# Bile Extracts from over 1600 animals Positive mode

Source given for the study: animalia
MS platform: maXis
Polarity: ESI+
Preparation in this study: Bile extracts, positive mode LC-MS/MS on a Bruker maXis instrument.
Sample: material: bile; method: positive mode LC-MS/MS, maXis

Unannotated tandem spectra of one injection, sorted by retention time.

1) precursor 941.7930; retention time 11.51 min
158.962  22; 226.948  85; 227.952  3; 270.964  3; 294.936  15; 670.454  3; 670.542  6; 670.598  15; 671.623  5; 941.789  100

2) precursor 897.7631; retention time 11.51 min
158.959  4; 184.973  2; 218.919  3; 226.949  8; 243.925  2; 352.898  2; 362.911  2; 430.897  2; 895.759  3; 897.767  100

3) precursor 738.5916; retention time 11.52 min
226.942  7; 266.987  3; 270.974  3; 670.606  100; 671.467  4; 671.607  50; 672.529  3; 672.602  10; 673.610  3; 674.598  19

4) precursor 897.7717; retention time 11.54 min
158.959  1; 216.928  2; 226.945  5; 294.932  2; 362.929  2; 420.881  3; 430.913  2; 556.975  1; 675.610  1; 897.775  100

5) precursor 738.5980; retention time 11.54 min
226.948  9; 670.606  100; 671.469  3; 671.502  4; 671.613  45; 672.616  10; 673.614  2; 674.513  3; 674.558  8; 674.601  14

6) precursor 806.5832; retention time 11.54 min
120.986  4; 226.946  11; 670.609  100; 671.510  5; 671.606  53; 672.548  6; 672.609  12; 674.508  4; 674.593  17; 676.618  4

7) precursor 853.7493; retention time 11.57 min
158.962  6; 175.027  3; 226.958  20; 268.910  3; 311.002  4; 312.038  6; 362.932  4; 850.682  5; 851.666  5; 853.741  100

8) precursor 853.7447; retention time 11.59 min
226.947  18; 243.941  8; 294.918  2; 312.046  3; 313.032  2; 362.929  4; 644.589  2; 850.685  2; 851.696  3; 853.746  100

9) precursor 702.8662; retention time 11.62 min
158.904  2; 158.962  29; 162.048  2; 226.888  3; 226.951  100; 227.957  4; 228.960  2; 294.943  6; 296.995  3; 362.922  10

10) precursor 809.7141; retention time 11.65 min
158.967  11; 200.960  14; 226.954  23; 243.945  7; 670.616  14; 671.568  8; 671.615  14; 674.614  14; 675.611  9; 809.722  100

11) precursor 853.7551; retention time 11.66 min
176.063  1; 226.953  6; 243.943  1; 270.980  1; 308.937  1; 312.049  3; 362.934  1; 850.694  1; 851.671  1; 853.752  100

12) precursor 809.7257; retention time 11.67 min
135.006  5; 158.967  4; 200.955  14; 226.953  13; 288.099  4; 670.593  8; 674.581  7; 674.608  7; 676.609  5; 809.725  100

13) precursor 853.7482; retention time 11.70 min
158.961  1; 226.954  5; 243.943  2; 270.966  1; 312.036  1; 362.922  2; 379.925  1; 430.926  1; 851.732  1; 853.748  100

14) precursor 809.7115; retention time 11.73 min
135.003  3; 158.964  3; 200.950  3; 226.950  8; 265.969  3; 270.975  2; 430.912  2; 671.628  2; 674.621  2; 809.719  100

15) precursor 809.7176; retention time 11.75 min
132.978  1; 134.999  1; 200.954  3; 226.910  1; 226.953  5; 265.958  1; 268.956  1; 670.580  2; 674.610  2; 809.715  100

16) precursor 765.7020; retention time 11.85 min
158.968  5; 162.049  3; 218.907  6; 226.924  5; 226.952  26; 241.072  2; 269.995  2; 287.050  2; 611.068  2; 765.700  100

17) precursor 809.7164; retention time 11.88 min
158.959  1; 176.066  1; 177.004  1; 200.953  1; 226.950  2; 268.952  1; 270.970  1; 362.921  1; 447.902  1; 809.719  100

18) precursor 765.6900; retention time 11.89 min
158.963  4; 218.927  3; 222.964  2; 226.951  17; 270.979  2; 271.082  2; 358.947  2; 362.906  4; 430.911  2; 765.692  100

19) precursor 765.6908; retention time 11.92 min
135.001  1; 158.956  2; 176.065  1; 200.958  1; 218.923  1; 222.976  2; 226.949  9; 270.970  2; 362.926  1; 765.692  100

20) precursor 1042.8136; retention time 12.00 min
226.949  100; 227.953  8; 294.934  15; 362.922  94; 418.871  7; 420.875  7; 430.908  69; 498.892  30; 566.878  22; 634.861  13

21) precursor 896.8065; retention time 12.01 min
158.958  11; 216.888  10; 216.919  11; 226.952  100; 270.978  12; 352.887  12; 362.927  12; 420.867  16; 422.875  10; 430.911  11

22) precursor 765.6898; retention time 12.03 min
158.965  2; 216.917  1; 218.918  1; 226.949  5; 270.968  1; 292.952  1; 362.906  1; 405.989  1; 763.672  1; 765.693  100

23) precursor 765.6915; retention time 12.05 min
132.988  1; 135.003  1; 158.964  1; 216.929  1; 218.919  1; 226.953  6; 298.031  1; 695.631  1; 763.646  1; 765.694  100

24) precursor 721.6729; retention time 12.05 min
158.966  20; 176.064  12; 218.922  9; 226.953  90; 243.943  24; 311.015  9; 315.005  11; 430.922  9; 719.552  9; 721.675  100

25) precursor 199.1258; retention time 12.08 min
124.046  6; 153.083  6; 155.033  7; 169.035  6; 169.075  23; 170.062  7; 181.114  100; 182.095  5; 182.116  20; 183.113  10

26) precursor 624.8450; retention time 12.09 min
158.964  44; 216.923  75; 218.914  23; 226.949  80; 478.004  11; 539.980  11; 540.008  16; 621.900  12; 622.033  100; 623.017  26

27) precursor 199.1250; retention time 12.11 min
148.967  7; 153.046  12; 153.080  8; 166.076  4; 169.030  4; 169.078  26; 170.089  4; 181.114  100; 182.114  13; 187.996  3

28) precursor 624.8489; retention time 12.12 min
158.963  21; 200.958  10; 216.920  56; 218.921  20; 226.951  65; 477.995  7; 540.010  19; 621.955  12; 622.027  100; 623.025  20

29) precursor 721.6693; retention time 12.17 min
158.950  9; 184.067  18; 200.955  17; 216.921  19; 226.947  43; 243.942  25; 244.973  9; 586.306  43; 587.310  19; 721.669  100

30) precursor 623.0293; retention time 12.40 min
331.951  14; 393.969  29; 413.979  14; 415.971  13; 455.983  24; 475.995  23; 477.988  37; 540.007  100; 558.016  37; 623.029  89

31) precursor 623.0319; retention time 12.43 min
393.969  22; 413.976  14; 415.974  18; 455.992  21; 475.999  24; 477.989  42; 540.007  100; 541.005  15; 558.016  35; 623.034  95

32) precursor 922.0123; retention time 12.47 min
301.137  20; 302.128  3; 330.147  3; 508.728  4; 582.663  3; 790.018  4; 922.008  100

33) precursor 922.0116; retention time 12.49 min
248.900  6; 301.136  29; 302.146  5; 399.152  4; 452.754  4; 644.016  3; 693.540  3; 789.981  4; 790.024  4; 922.020  100

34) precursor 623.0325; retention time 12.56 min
331.953  14; 393.969  23; 413.975  17; 415.973  16; 455.991  19; 475.994  23; 477.988  41; 540.007  100; 558.019  36; 623.033  87

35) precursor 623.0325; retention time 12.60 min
393.970  23; 413.976  16; 415.971  12; 455.987  17; 475.995  20; 477.988  37; 540.005  96; 541.008  12; 558.017  29; 623.032  100

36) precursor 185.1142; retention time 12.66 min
97.969  39; 113.963  56; 116.972  56; 131.972  100; 136.954  21; 140.140  14; 148.973  47; 150.957  28; 154.965  24; 159.969  22

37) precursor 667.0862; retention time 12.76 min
331.951  2; 455.983  2; 477.971  2; 540.012  11; 541.019  1; 558.009  3; 621.835  2; 622.029  100; 623.034  10; 624.029  2

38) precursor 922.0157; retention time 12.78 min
135.002  1; 301.138  14; 302.143  3; 610.764  1; 621.993  2; 644.010  1; 677.976  2; 789.989  3; 791.016  2; 922.012  100

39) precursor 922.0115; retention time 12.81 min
220.947  1; 301.140  16; 302.149  2; 565.889  1; 565.935  1; 622.037  1; 677.990  1; 789.848  1; 789.992  3; 922.013  100

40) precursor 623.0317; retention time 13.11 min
331.953  14; 393.973  24; 413.976  17; 415.970  15; 455.987  22; 475.992  21; 477.990  40; 540.007  100; 558.017  34; 623.032  98

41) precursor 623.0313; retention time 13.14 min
393.971  27; 413.977  17; 415.972  17; 455.988  20; 475.992  23; 477.988  39; 540.007  100; 541.006  14; 558.016  35; 623.032  91

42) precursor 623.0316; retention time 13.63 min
393.970  25; 413.975  14; 415.969  13; 455.987  19; 475.996  23; 477.989  39; 540.005  100; 541.009  13; 558.017  34; 623.032  89

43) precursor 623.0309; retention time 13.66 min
331.951  12; 393.968  24; 413.975  14; 415.973  15; 455.987  19; 475.993  23; 477.988  38; 540.006  100; 558.016  34; 623.032  89

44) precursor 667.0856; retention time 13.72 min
299.061  2; 455.990  3; 477.996  2; 540.015  10; 558.035  3; 621.759  2; 622.025  100; 623.039  11; 623.982  2; 624.046  2
